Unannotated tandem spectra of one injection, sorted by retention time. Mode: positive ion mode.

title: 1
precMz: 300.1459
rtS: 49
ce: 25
x: [83.086, 89.060, 95.086, 122.164, 173.119, 183.969, 228.022, 228.044, 246.231, 264.242, 265.181, 300.146]
rel_int: [2, 4, 3, 2, 2, 2, 3, 4, 2, 3, 2, 100]

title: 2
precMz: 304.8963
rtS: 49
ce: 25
x: [90.978, 95.087, 106.952, 113.031, 140.034, 164.921, 168.133, 236.908, 287.166]
rel_int: [100, 11, 11, 9, 9, 12, 10, 13, 9]

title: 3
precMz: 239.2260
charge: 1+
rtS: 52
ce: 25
x: [102.129]
rel_int: [100]

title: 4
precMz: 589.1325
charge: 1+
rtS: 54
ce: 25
x: [159.029, 168.061, 168.890, 177.986, 226.885, 227.971, 235.845, 252.252, 261.029, 279.039, 381.074, 423.083, 441.091, 453.126, 529.167, 585.386]
rel_int: [4, 3, 3, 3, 3, 7, 4, 3, 4, 8, 14, 100, 15, 4, 3, 4]

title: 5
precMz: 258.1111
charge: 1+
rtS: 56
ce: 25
x: [86.097, 104.108, 125.001, 184.074, 258.111]
rel_int: [3, 100, 5, 6, 35]

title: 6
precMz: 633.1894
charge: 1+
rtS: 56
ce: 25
x: [159.028, 291.071, 365.107]
rel_int: [71, 100, 29]

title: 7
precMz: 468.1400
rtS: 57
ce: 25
x: [85.029, 108.012, 126.023, 127.040, 145.050, 155.083, 163.062, 169.135, 197.130, 199.109, 335.172, 353.183, 369.215]
rel_int: [5, 2, 100, 3, 5, 3, 2, 2, 3, 3, 6, 6, 4]

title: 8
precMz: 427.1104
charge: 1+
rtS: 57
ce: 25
x: [159.029, 291.071]
rel_int: [100, 66]

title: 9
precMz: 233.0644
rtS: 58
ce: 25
x: [86.097, 134.082, 233.064]
rel_int: [1, 1, 100]

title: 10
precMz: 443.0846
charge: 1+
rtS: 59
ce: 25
x: [86.097, 98.920, 100.917, 104.108, 144.881, 175.003, 175.020, 181.035, 185.092, 189.877, 221.019, 236.994, 280.093, 296.067, 307.044, 400.302]
rel_int: [5, 4, 5, 46, 4, 33, 5, 4, 8, 4, 26, 24, 58, 79, 100, 4]

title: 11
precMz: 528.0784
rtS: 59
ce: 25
x: [132.035, 185.961, 201.934, 347.096, 348.099, 365.106, 366.110]
rel_int: [2, 100, 5, 2, 5, 3, 5]

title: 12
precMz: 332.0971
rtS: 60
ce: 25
x: [85.029, 135.044, 153.055, 159.029, 171.066, 213.076, 255.089, 273.097, 291.071, 296.124]
rel_int: [9, 3, 3, 100, 12, 4, 5, 2, 55, 2]

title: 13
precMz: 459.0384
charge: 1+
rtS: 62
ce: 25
x: [86.097, 104.108, 185.961, 201.934, 236.993, 296.067]
rel_int: [4, 42, 2, 2, 26, 100]

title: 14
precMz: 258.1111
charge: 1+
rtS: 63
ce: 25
x: [86.097, 104.108, 125.001, 184.074, 258.111]
rel_int: [3, 100, 5, 6, 33]

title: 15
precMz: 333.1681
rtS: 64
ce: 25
x: [85.029, 135.003, 159.028, 169.986, 171.065, 172.069, 185.961, 201.934, 240.746, 292.073, 333.168]
rel_int: [1, 1, 1, 1, 1, 1, 31, 1, 1, 1, 100]

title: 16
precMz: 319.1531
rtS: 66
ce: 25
x: [97.980, 122.925, 146.118, 166.952, 229.232, 301.219, 319.152]
rel_int: [2, 2, 2, 28, 2, 2, 100]

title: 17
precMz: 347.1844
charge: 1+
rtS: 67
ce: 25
x: [150.978, 166.952, 168.037, 197.201, 214.957, 232.219, 347.183]
rel_int: [1, 18, 1, 1, 2, 1, 100]

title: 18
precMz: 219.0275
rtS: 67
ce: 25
x: [83.087, 85.030, 86.033, 93.071, 103.077, 121.102, 135.117, 157.056, 159.118, 160.077, 161.133, 173.134, 184.062, 201.092, 201.128, 201.165, 202.088, 219.027]
rel_int: [62, 87, 47, 49, 49, 86, 49, 100, 81, 46, 61, 62, 49, 46, 63, 89, 51, 89]

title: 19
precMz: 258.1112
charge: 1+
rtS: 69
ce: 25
x: [86.097, 104.108, 125.001, 184.074, 258.111]
rel_int: [3, 100, 5, 6, 35]

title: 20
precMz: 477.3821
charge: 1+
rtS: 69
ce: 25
x: [102.129]
rel_int: [100]

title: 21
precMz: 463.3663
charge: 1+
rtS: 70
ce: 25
x: [88.113]
rel_int: [100]

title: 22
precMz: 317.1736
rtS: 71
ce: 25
x: [169.987, 299.202, 299.281, 317.175]
rel_int: [6, 4, 4, 100]

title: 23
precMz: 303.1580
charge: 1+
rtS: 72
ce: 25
x: [130.047, 150.977, 166.951, 173.119, 182.919, 232.059, 286.999, 303.158]
rel_int: [5, 13, 100, 4, 4, 4, 9, 93]

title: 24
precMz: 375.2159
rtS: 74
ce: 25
x: [98.265, 107.270, 207.016, 222.989, 231.579, 375.216]
rel_int: [3, 3, 4, 11, 3, 100]

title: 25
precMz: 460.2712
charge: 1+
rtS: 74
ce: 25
x: [119.086, 129.055, 135.081, 147.065, 281.140, 415.214]
rel_int: [100, 3, 24, 3, 6, 9]

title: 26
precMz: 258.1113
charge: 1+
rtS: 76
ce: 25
x: [86.097, 104.108, 125.001, 184.074, 258.112]
rel_int: [3, 100, 5, 6, 34]

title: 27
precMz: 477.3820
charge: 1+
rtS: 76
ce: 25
x: [102.129]
rel_int: [100]

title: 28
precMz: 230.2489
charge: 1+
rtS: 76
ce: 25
x: [212.238, 230.249]
rel_int: [3, 100]

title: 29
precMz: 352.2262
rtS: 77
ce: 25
x: [103.076, 229.105, 321.190, 352.224]
rel_int: [16, 23, 14, 100]

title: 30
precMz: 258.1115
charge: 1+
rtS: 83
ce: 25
x: [86.097, 104.108, 125.001, 184.074, 258.112]
rel_int: [3, 100, 5, 6, 36]

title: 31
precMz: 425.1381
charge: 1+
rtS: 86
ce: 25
x: [156.073, 425.138]
rel_int: [4, 100]

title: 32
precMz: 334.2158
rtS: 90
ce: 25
x: [201.385, 227.039, 230.560, 301.550, 334.214]
rel_int: [7, 6, 7, 12, 100]

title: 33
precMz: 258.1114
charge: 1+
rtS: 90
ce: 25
x: [86.097, 104.108, 125.001, 184.074, 258.112]
rel_int: [3, 100, 5, 6, 34]

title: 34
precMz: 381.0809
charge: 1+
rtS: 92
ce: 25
x: [110.931, 142.963, 145.074, 381.081]
rel_int: [14, 11, 11, 100]

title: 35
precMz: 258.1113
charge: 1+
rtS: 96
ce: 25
x: [86.097, 104.108, 125.000, 184.074, 258.112]
rel_int: [3, 100, 5, 6, 35]

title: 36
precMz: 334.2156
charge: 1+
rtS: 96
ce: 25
x: [93.879, 150.099, 208.176, 227.089, 227.115, 334.215]
rel_int: [15, 13, 11, 24, 28, 100]

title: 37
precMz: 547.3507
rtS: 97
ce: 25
x: [86.097, 104.108, 125.001, 162.957, 167.981, 184.074, 185.078, 186.079, 187.082, 203.181, 204.184, 361.277, 362.279, 473.200, 529.340, 547.353]
rel_int: [5, 6, 3, 10, 3, 100, 53, 55, 13, 3, 3, 2, 19, 2, 2, 16]

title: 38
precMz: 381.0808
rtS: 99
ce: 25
x: [249.200, 314.164, 381.083]
rel_int: [17, 16, 100]

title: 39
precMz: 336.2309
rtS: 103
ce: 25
x: [83.006, 124.138, 144.880, 292.005]
rel_int: [86, 98, 100, 78]

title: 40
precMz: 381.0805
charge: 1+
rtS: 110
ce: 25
x: [102.129, 229.828, 321.301, 353.286, 381.085]
rel_int: [43, 71, 34, 38, 100]

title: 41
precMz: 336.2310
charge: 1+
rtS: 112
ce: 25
x: [78.661, 163.687, 230.156, 301.557, 336.228]
rel_int: [31, 22, 30, 32, 100]

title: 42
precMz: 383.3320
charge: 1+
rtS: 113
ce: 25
x: [81.070, 83.086, 95.086, 109.102, 123.117, 157.102, 305.249, 335.655, 383.332]
rel_int: [4, 1, 1, 2, 1, 1, 2, 1, 100]

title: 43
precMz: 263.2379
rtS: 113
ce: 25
x: [81.071, 93.071, 95.086, 107.086, 109.102, 119.086, 121.102, 123.118, 133.102, 135.118, 147.118, 149.133, 151.148, 161.133, 163.149, 175.149, 245.227, 263.237]
rel_int: [22, 6, 22, 10, 25, 7, 13, 14, 12, 10, 12, 9, 5, 10, 7, 10, 50, 100]

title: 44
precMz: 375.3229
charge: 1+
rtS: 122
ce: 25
x: [169.972, 235.870, 375.321]
rel_int: [72, 92, 100]

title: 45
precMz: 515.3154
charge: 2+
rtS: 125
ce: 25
x: [86.097, 104.108, 228.012, 240.101, 313.275, 449.200, 475.218, 476.769, 478.262, 478.332, 485.778, 515.316, 534.288, 555.182, 614.260, 926.520]
rel_int: [6, 100, 2, 4, 6, 3, 2, 3, 3, 16, 15, 52, 5, 2, 2, 8]

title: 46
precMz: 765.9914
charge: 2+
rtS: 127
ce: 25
x: [86.097, 104.108, 105.111, 110.913, 126.198, 146.983, 184.075, 228.468, 286.568, 301.556, 459.250, 518.324, 518.410, 519.329, 583.205, 712.459, 925.142, 1013.653]
rel_int: [7, 100, 4, 4, 3, 4, 4, 5, 4, 4, 68, 95, 6, 3, 4, 4, 4, 5]

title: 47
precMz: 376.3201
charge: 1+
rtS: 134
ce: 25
x: [99.940, 152.057, 332.104, 376.320]
rel_int: [2, 1, 1, 100]

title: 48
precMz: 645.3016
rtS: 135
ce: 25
x: [286.991, 465.237, 645.299]
rel_int: [45, 100, 36]

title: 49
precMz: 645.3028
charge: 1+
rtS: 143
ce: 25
x: [286.991, 465.237, 645.301]
rel_int: [39, 100, 34]

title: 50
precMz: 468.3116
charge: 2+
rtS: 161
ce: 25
x: [89.060, 113.229, 133.087, 211.541, 214.899, 230.931, 261.920, 283.176, 314.644, 327.290, 335.324, 336.804, 422.808, 426.799, 432.013, 450.297, 457.058, 468.307]
rel_int: [21, 8, 14, 8, 8, 11, 8, 26, 9, 100, 9, 12, 15, 12, 9, 10, 8, 15]

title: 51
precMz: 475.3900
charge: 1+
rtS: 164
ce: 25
x: [194.095, 194.116, 227.269]
rel_int: [2, 100, 3]

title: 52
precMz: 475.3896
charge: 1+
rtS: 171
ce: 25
x: [194.116, 227.169]
rel_int: [100, 3]

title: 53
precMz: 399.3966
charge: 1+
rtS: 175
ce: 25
x: [83.086, 85.102, 95.086, 97.102, 105.010, 109.101, 111.118, 129.055, 144.877, 205.194, 212.201, 235.856, 319.301, 336.328]
rel_int: [35, 32, 75, 63, 28, 41, 28, 39, 32, 30, 41, 30, 100, 54]

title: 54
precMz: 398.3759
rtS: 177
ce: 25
x: [117.916, 206.078, 234.231, 338.003]
rel_int: [100, 84, 90, 83]

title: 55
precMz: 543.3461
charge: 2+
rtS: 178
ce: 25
x: [104.025, 104.108, 216.593, 229.251, 301.542, 341.304, 504.804, 506.361, 513.806, 543.346, 562.315, 982.582, 1048.086]
rel_int: [3, 100, 3, 6, 8, 6, 4, 14, 22, 73, 5, 9, 4]

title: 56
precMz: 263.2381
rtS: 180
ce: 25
x: [81.071, 83.086, 93.071, 95.086, 107.086, 109.102, 119.086, 121.102, 123.118, 133.102, 135.118, 147.118, 149.133, 161.134, 165.165, 175.149, 245.228, 263.238]
rel_int: [23, 9, 6, 25, 6, 21, 9, 14, 15, 11, 10, 8, 13, 9, 6, 6, 47, 100]

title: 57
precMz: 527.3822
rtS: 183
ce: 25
x: [89.061, 104.108, 105.111, 106.113, 133.086, 167.981, 184.074, 185.077, 186.079, 187.082, 226.909, 234.997, 342.312, 465.239, 466.240, 484.251, 509.375, 527.383]
rel_int: [3, 34, 13, 3, 3, 20, 31, 15, 19, 6, 8, 4, 5, 11, 100, 6, 9, 36]

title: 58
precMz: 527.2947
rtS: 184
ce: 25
x: [86.886, 104.108, 105.111, 106.113, 133.087, 167.980, 184.075, 185.078, 186.079, 187.082, 234.997, 365.107, 465.237, 466.241, 466.317, 484.251, 509.373, 527.293]
rel_int: [2, 29, 11, 2, 3, 20, 22, 11, 15, 4, 4, 3, 10, 100, 4, 5, 7, 78]

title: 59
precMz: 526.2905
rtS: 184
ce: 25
x: [86.097, 104.108, 105.111, 106.113, 167.980, 184.074, 185.078, 185.991, 186.079, 234.997, 341.306, 465.237, 483.248, 508.368, 526.289]
rel_int: [4, 49, 16, 2, 23, 55, 22, 2, 15, 3, 5, 100, 7, 15, 76]

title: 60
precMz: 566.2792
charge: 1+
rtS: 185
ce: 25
x: [104.109, 282.281, 283.284, 284.288, 399.798, 404.757, 421.206, 425.328, 459.219, 464.245, 477.231, 495.240, 510.326, 518.256, 520.273, 538.284, 548.335, 561.305]
rel_int: [2, 3, 4, 4, 3, 2, 4, 8, 10, 3, 100, 9, 3, 4, 56, 2, 3, 2]

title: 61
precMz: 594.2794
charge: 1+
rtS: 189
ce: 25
x: [167.981, 184.074, 185.991, 227.940, 324.704, 465.237, 465.313, 526.290]
rel_int: [11, 3, 3, 5, 2, 63, 3, 100]

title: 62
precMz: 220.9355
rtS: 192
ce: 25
x: [90.978, 93.071, 109.102, 144.871, 147.117, 175.114, 179.903, 203.108, 203.181]
rel_int: [100, 2, 3, 2, 3, 3, 3, 2, 4]

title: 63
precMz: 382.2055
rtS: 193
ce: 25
x: [110.917, 226.996, 234.753, 244.013, 253.205, 352.196, 354.211, 382.206]
rel_int: [4, 8, 3, 3, 3, 9, 100, 12]

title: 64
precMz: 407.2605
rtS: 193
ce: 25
x: [137.837, 320.225, 338.237, 366.233, 407.255]
rel_int: [3, 6, 35, 100, 6]

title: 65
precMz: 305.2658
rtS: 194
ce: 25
x: [90.978, 168.016, 302.020, 305.268]
rel_int: [75, 13, 11, 100]

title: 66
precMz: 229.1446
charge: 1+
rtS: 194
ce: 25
x: [81.071, 83.087, 95.086, 109.066, 109.102, 111.081, 119.086, 123.081, 137.061, 147.117, 151.076, 155.108, 165.092, 165.128, 169.087, 173.118, 173.134, 229.144]
rel_int: [14, 6, 15, 8, 100, 7, 10, 10, 15, 13, 11, 12, 7, 7, 10, 34, 6, 68]

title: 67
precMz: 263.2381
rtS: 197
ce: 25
x: [81.071, 83.086, 93.071, 95.087, 107.086, 109.102, 121.102, 123.118, 133.102, 135.118, 147.118, 149.133, 161.134, 163.149, 164.921, 175.149, 245.228, 263.237]
rel_int: [24, 8, 8, 27, 10, 20, 13, 11, 12, 11, 12, 10, 9, 8, 8, 9, 57, 100]

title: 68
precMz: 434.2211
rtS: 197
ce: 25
x: [228.079, 304.262, 304.301, 354.209]
rel_int: [12, 100, 7, 11]

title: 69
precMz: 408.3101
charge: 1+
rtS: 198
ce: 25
x: [81.020, 94.027, 133.086, 136.074, 150.090, 164.106, 178.121, 192.137, 195.124, 206.153, 221.176, 227.974, 236.163, 248.163, 250.179, 266.173, 339.241, 367.237]
rel_int: [69, 24, 7, 11, 14, 11, 11, 14, 10, 15, 20, 10, 13, 9, 100, 23, 7, 23]

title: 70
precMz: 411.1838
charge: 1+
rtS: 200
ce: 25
x: [87.978, 99.045, 102.051, 110.921, 343.196, 411.184]
rel_int: [4, 5, 4, 5, 18, 100]

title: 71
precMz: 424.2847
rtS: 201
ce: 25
x: [89.061, 96.993, 121.117, 133.086, 157.915, 239.150, 243.268, 283.965, 304.262]
rel_int: [58, 47, 40, 43, 35, 73, 33, 33, 100]

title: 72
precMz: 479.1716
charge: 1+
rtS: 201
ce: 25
x: [90.978, 223.903, 281.308, 345.019, 349.212, 411.183, 479.169]
rel_int: [29, 6, 5, 6, 100, 87, 14]

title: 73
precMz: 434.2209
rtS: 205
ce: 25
x: [76.003, 90.977, 101.936, 155.858, 220.935, 279.841, 296.775, 304.263, 344.925, 354.209, 393.297, 400.713, 408.127]
rel_int: [6, 8, 8, 9, 10, 7, 7, 100, 7, 9, 10, 7, 8]

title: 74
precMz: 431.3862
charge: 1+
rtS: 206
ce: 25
x: [80.031, 81.071, 83.087, 90.978, 95.087, 107.086, 109.102, 173.134, 175.149, 200.998, 228.198, 230.130, 294.879, 355.175]
rel_int: [36, 70, 45, 38, 77, 44, 51, 100, 47, 45, 65, 70, 71, 43]

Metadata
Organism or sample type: Mus musculus
Mass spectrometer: Thermo Q Exactive Plus Orbitrap
Genotype: wild type
Treatment: high-fat diet
Method: positive mode, reversed phase C18
Time: 16 weeks
Material: liver
Sample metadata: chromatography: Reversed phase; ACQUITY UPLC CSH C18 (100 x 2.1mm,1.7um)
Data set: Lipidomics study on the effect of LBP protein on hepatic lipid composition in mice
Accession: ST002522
